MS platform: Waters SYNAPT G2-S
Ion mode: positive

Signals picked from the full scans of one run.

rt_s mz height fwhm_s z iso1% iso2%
708 512.827 2.1e2 7 - - -
708 215.142 2.0e2 11 - - -
708 281.100 1.8e2 18 - - -
708 289.215 1.6e2 11 - - -
708 78.993 1.5e2 9 - - -
708 257.135 1.4e2 10 - - -
709 876.573 3.7e2 8 1 49 -
709 144.977 3.7e2 25 - - -
709 293.207 3.7e2 19 - - -
709 451.187 3.6e2 16 - - -
709 199.144 1.5e2 13 - - -
709 295.230 1.4e2 5 - - -
710 788.511 3.3e2 11 - - -
710 605.367 2.4e2 8 - - -
710 217.157 1.8e2 10 - - -
710 174.146 1.6e2 10 - - -
710 228.230 1.4e2 18 - - -
713 455.299 3.8e2 12 - - -
713 309.205 2.8e2 9 - - -
713 335.223 2.6e2 23 - - -
713 125.076 2.4e2 46 - - -
715 358.177 4.5e2 26 - - -
715 323.186 1.7e2 19 - - -
715 174.086 1.4e2 10 - - -
717 397.276 2.9e2 16 - - -
717 133.095 2.5e2 20 - - -
717 215.886 2.2e2 22 - - -
717 193.100 2.2e2 17 - - -
717 81.063 1.8e2 29 - - -
717 195.170 1.6e2 22 - - -
719 491.229 3.8e2 9 - - -
719 140.077 3.1e2 19 - - -
719 551.348 2.8e2 16 - - -
719 263.236 2.7e2 20 - - -
719 319.229 2.4e2 25 - - -
719 107.079 2.1e2 37 - - -
719 187.123 2.1e2 19 - - -
719 310.311 1.8e2 14 - - -
719 719.551 1.6e2 20 - - -
721 134.054 3.3e2 15 - - -
